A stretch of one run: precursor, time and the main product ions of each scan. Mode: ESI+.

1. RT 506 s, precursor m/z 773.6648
20-100%	495.4411; 517.4248; 573.4860; 773.6609
0-20%	135.1176; 147.1178; 149.1327; 159.1181; 161.1322; 163.1496; 233.2251; 239.2371; 243.2111; 257.2121; 261.2220; 285.2431; 299.2351; 313.2755; 317.2482; 443.3906; 471.4216; 489.3577; 489.3953; 490.3659; 491.3699; 493.3853; 499.4520; 545.4586; 551.5045; 565.5226; 571.6680; 575.5002; 577.5124; 601.5164; 755.6540; 771.2222

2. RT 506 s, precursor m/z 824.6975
20-100%	277.2173; 495.4416; 533.4206; 561.4507; 589.4832; 773.6657; 789.6586; 824.6949
0-20%	151.1129; 183.1754; 241.1959; 243.2121; 257.2114; 259.2059; 261.2227; 264.2693; 313.2754; 317.2502; 333.2425; 411.3120; 449.3285; 467.3728; 489.3943; 505.3892; 517.4247; 545.4564; 571.4749; 573.4876; 601.5178; 617.5130; 644.6347; 665.5358; 706.5976; 755.6523; 771.6498; 806.6870

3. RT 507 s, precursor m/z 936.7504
20-100%	503.3733; 575.5034; 936.7489
0-20%	155.1072; 239.2369; 263.2372; 313.2743; 337.2746; 437.3629; 461.3633; 465.3576; 467.3726; 477.3582; 479.3735; 491.3729; 493.3893; 505.3889; 513.3790; 517.3891; 521.3821; 527.3930; 529.3875; 537.3780; 539.3946; 545.3839; 551.3919; 551.5032; 563.3934; 577.5175; 591.4946; 629.4787; 639.4823; 663.4809; 776.6355; 810.6434; 933.7776

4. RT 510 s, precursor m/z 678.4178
20-100%	339.3081; 407.3150; 618.1841; 631.5574; 660.5069
0-20%	80.0616; 575.4871

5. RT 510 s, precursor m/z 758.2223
20-100%	281.0515; 341.0186; 429.0892; 503.1076; 758.2217
0-20%	73.0494; 147.0660; 149.0451; 207.0325; 221.0848; 265.0205; 266.9991; 295.1041; 299.0615; 324.9875; 326.9656; 355.0709; 359.0291; 369.1194; 400.9847; 415.0376; 445.1196; 460.9539; 475.0032; 563.0740; 741.1987; 755.8243

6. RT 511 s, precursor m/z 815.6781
20-100%	521.4570; 615.4987; 815.6841
0-20%	184.0738; 241.1953; 257.2112; 259.2059; 277.2167; 333.2420; 387.3629; 475.3794; 477.3921; 491.3768; 515.4101; 519.4419; 531.4054; 533.4222; 535.4363; 541.4572; 559.4352; 561.4507; 587.4670; 589.4824; 597.4891; 635.6536; 653.6685; 675.5552; 677.5710; 691.5539; 715.5885; 769.5945; 797.6680; 813.0795

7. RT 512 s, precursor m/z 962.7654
20-100%	493.3893; 601.5191; 962.7650
0-20%	263.2372; 265.2527; 337.2746; 339.2900; 461.3625; 463.3772; 491.3735; 503.3729; 505.3887; 517.3889; 519.4037; 529.3884; 531.4038; 537.3783; 539.3941; 545.3829; 551.3940; 551.5021; 553.4089; 563.3951; 565.4092; 575.5028; 577.5184; 603.5338; 617.5140; 655.4932; 663.4819; 665.5005; 785.6271; 836.6625; 850.6763; 893.7227; 959.6990

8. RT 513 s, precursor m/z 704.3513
20-100%	383.3186; 407.3175; 409.3335; 575.5068
0-20%	81.0743; 121.1003; 123.1191; 133.1010; 147.1162; 163.1467; 175.1472; 184.0771; 239.2392; 263.2351; 265.2530; 282.2826; 337.2632; 341.0222; 356.0878; 431.0861; 521.4569; 575.4750; 575.5460; 599.5005; 599.5143; 687.5662

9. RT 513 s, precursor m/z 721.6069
20-100%	721.5984
0-20%	57.0734; 59.0664; 59.0752; 59.0802; 67.0598; 184.0754; 185.0776; 424.3139; 437.3221; 465.3546; 467.3810; 493.3782; 493.4011; 549.4944; 579.5394; 580.5430; 703.5893; 703.6080; 704.5493

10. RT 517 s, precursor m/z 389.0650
20-100%	116.9690; 195.0367
0-20%	134.9793; 152.9892; 329.0075; 371.0544; 389.0648

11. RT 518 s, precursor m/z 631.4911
20-100%	631.4908
0-20%	250.2524; 262.2535; 263.2567; 275.2017; 277.2178; 280.2641; 281.2685; 293.2114; 294.2149; 295.2192; 601.6133; 613.4763; 613.6103; 629.4760; 629.5073

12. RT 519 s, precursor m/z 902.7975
20-100%	293.2120; 571.4719; 573.4871; 575.5030; 587.4672; 597.4871; 603.4622; 605.4771; 613.4820; 629.4774; 631.4932; 849.6964; 851.7113; 867.7067; 884.7320; 885.7172
0-20%	259.2060; 261.2219; 277.2169; 311.2586; 337.2741; 465.3571; 489.3580; 491.3727; 529.3886; 531.4051; 569.4560; 589.4824; 595.4716; 611.4663; 615.4973; 727.5881; 743.5818; 767.6188; 784.6422; 833.7009

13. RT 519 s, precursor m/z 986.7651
20-100%	575.5034; 986.7682
0-20%	263.2354; 293.2095; 313.2742; 337.2744; 339.2892; 449.3285; 463.3430; 515.3720; 517.3897; 527.3722; 529.3867; 541.3898; 543.4063; 553.3879; 571.4698; 573.4863; 577.5155; 587.4644; 597.4806; 599.4985; 600.5063; 601.5184; 605.4753; 613.4826; 629.4757; 809.6273; 823.6417; 840.6729; 851.7064; 863.7141; 892.7405; 917.7231; 951.7291; 983.6266

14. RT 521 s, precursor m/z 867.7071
20-100%	849.6969; 867.7072
0-20%	277.2161; 311.2582; 337.2747; 385.3484; 449.3591; 465.3552; 475.3796; 519.4213; 531.4437; 539.4461; 557.4592; 569.4564; 571.4687; 573.4871; 575.5076; 585.4507; 587.4667; 589.4821; 593.4514; 595.4709; 611.4658; 613.4829; 615.4968; 629.4788; 631.4929; 695.5987; 725.5745; 727.5863; 729.6028; 743.5825; 753.6015; 767.6195; 839.7117; 864.9421

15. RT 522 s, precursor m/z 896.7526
20-100%	896.7462
0-20%	239.2378; 277.2166; 293.2112; 313.2740; 467.3723; 491.4083; 497.3849; 505.3894; 506.3980; 551.5044; 561.4551; 561.4864; 589.4824; 599.5054; 600.5034; 601.5132; 602.5165; 605.4765; 613.4838; 614.4887; 615.4911; 616.4941; 617.5151; 623.4854; 721.5957; 762.6405; 782.6317; 796.6445; 808.6163; 827.7117; 845.7227; 861.7208; 878.7231; 879.7337; 893.9002

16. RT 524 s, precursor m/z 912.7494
20-100%	912.7490
0-20%	293.2120; 294.2159; 313.2743; 437.3634; 465.3573; 467.3733; 479.3737; 492.3758; 493.3896; 513.3790; 527.3940; 539.3961; 551.5036; 597.4885; 599.5048; 600.5055; 601.5152; 602.5230; 613.4824; 614.4854; 615.4919; 629.4758; 630.4807; 631.4937; 632.4968; 639.4830; 772.6385; 786.6450; 795.6481; 800.6636; 812.6677; 875.7128; 877.7257; 894.7274; 895.7283

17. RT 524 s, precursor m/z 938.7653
20-100%	467.3736; 493.3893; 505.3893; 577.5195; 938.7648
0-20%	155.1070; 229.1440; 239.2379; 265.2531; 313.2746; 339.2904; 437.3625; 463.3784; 479.3732; 491.3727; 509.3831; 513.3798; 519.4046; 521.3831; 527.3936; 531.4049; 535.4006; 539.3943; 547.3986; 553.4096; 565.4113; 575.5035; 593.5112; 639.4830; 665.4964; 747.6121; 761.6265; 766.6534; 812.6582; 826.6757; 935.7818

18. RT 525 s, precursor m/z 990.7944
20-100%	990.7955
0-20%	313.2759; 327.2334; 339.2905; 345.2444; 467.3733; 479.3712; 493.3912; 505.3893; 519.4061; 531.4094; 533.4160; 575.5038; 576.5086; 577.5190; 579.5305; 601.5178; 602.5242; 603.5340; 604.5362; 605.5472; 627.4996; 639.5001; 655.4901; 656.4922; 657.5053; 665.5106; 673.5013; 683.5228; 867.7444; 879.7435; 903.7442; 921.7523; 937.7477; 939.7653; 955.7581

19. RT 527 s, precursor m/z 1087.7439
20-100%	809.6289; 1087.7566
0-20%	116.9694; 195.0364; 195.0612; 196.0316; 527.3712; 527.3811; 541.3876; 603.5493; 613.4837; 625.5295; 658.5424; 753.6161; 767.6115; 797.6290; 797.6662; 823.6251; 823.6592; 857.6417; 909.7262; 909.7484; 951.7557; 969.6992; 969.8187; 1069.8794

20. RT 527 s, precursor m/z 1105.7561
20-100%	195.0372; 1087.7539; 1105.7708
0-20%	116.9688; 134.9838; 1040.6584; 1087.7052

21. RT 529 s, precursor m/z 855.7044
20-100%	277.2168; 523.4722; 524.4739; 525.4786; 526.4834; 561.4873; 563.4562; 564.4647; 575.4724; 591.4902; 592.4921; 613.4836; 804.7115; 820.7008; 837.6982
0-20%	261.2228; 262.2254; 278.2197; 279.2254; 299.2576; 539.4443; 547.4646; 561.4509; 562.4525; 573.4567; 576.5077; 577.5168; 589.4840; 590.4830; 595.4737; 599.4816; 601.5112; 605.5453; 615.4971; 786.6907; 802.6982

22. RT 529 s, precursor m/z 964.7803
20-100%	493.3897; 603.5353; 964.7817
0-20%	155.1078; 229.1436; 265.2538; 339.2905; 341.3060; 463.3790; 491.3735; 495.4055; 503.3737; 505.3895; 507.4052; 517.3895; 519.4051; 521.4224; 529.3874; 531.4036; 533.4213; 535.3986; 539.3948; 547.4014; 553.4110; 565.4105; 577.5201; 578.5223; 579.5307; 601.5198; 619.5296; 665.4989; 773.6299; 792.6713; 838.6745; 852.6932; 961.7138

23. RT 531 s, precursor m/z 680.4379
20-100%	383.3155; 407.3138; 409.3408; 575.5032; 577.5248; 663.4623
0-20%	81.0681; 293.2159; 381.3069; 407.3333; 662.6578

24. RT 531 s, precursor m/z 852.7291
20-100%	523.4717; 561.4509; 589.4824; 852.7200
0-20%	211.2071; 239.2372; 243.2112; 259.2068; 261.2214; 277.2158; 285.2415; 313.2738; 333.2417; 439.3412; 467.3734; 477.3592; 493.3881; 505.3875; 533.4194; 545.4556; 549.4872; 553.4100; 570.4642; 571.4700; 573.4871; 576.5063; 596.4729; 601.5197; 603.5354; 617.5127; 693.5668; 783.6849; 799.6797; 801.6964; 817.6890; 834.7156

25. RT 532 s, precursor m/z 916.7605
20-100%	587.5015; 865.7257; 881.7223; 916.7543
0-20%	277.2173; 293.2118; 337.2727; 339.2903; 479.3730; 491.3741; 583.4692; 585.4915; 589.5181; 595.4702; 597.4888; 599.4698; 601.4836; 603.5267; 611.4691; 613.4813; 615.4993; 616.4978; 617.4800; 619.4901; 629.4773; 631.4964; 636.4686; 643.4888; 741.6119; 757.6008; 781.6423; 798.6584; 863.7123; 880.7368; 898.7467; 899.7315

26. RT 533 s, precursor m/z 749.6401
20-100%	749.6316
0-20%	59.0638; 135.1154; 184.0723; 185.0732; 264.2724; 265.2639; 432.3503; 433.3678; 461.3480; 465.3651; 479.3725; 492.3801; 493.3848; 507.4122; 537.4808; 537.5139; 549.4849; 551.5038; 577.5151; 632.6454; 713.5666; 715.7180; 731.5998; 732.5188

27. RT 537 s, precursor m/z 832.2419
20-100%	355.0714; 832.2410
0-20%	73.0503; 147.0668; 207.0333; 221.0852; 266.9999; 281.0522; 295.1034; 299.0629; 326.9673; 341.0184; 359.0289; 369.1235; 400.9874; 415.0367; 429.0888; 435.3450; 437.3599; 489.0551; 503.1081; 575.4733; 577.1265; 589.4847; 601.5206; 815.2177; 829.5933

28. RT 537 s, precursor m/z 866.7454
20-100%	537.4871; 575.4656; 589.4828; 815.7096; 866.7391
0-20%	161.1326; 241.1967; 243.2126; 259.2063; 261.2215; 277.2176; 299.2585; 313.2738; 317.2464; 320.3293; 333.2443; 453.3601; 467.3749; 491.3745; 493.3911; 505.3883; 545.4597; 559.4715; 561.4516; 573.4864; 577.5095; 587.5067; 603.4979; 686.6825; 707.5807; 731.6233; 748.6387; 797.7061; 813.6964; 831.7084; 848.7335

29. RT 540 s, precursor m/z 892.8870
20-100%	563.5029; 575.4666; 615.4968; 841.7273; 857.7237
0-20%	243.2107; 259.2052; 261.2210; 277.2160; 299.2587; 333.2439; 339.2884; 491.3752; 493.3895; 559.4711; 561.4864; 571.4686; 573.4869; 577.5109; 585.4853; 587.4664; 589.4822; 597.4871; 599.5021; 601.4819; 603.4973; 605.4747; 619.4946; 717.6033; 733.6008; 757.6299; 774.6615; 823.7155; 839.7126; 874.7495; 875.7418

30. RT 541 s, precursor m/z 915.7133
20-100%	880.7457
0-20%	261.2191; 277.2169; 293.2097; 295.2267; 339.2901; 597.4859; 598.4903; 599.5020; 600.5053; 601.5179; 602.5220; 603.5306; 604.5372; 605.5439; 613.4798; 614.4861; 615.4954; 616.4948; 617.5122; 618.5096; 631.4910; 632.4954; 633.5020; 635.4690; 635.5147; 775.6550; 815.6868; 862.7313; 879.7419; 897.7520; 898.7489

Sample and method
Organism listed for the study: Homo sapiens/Rattus norvegicus
Method: QTOF positive mode
Study: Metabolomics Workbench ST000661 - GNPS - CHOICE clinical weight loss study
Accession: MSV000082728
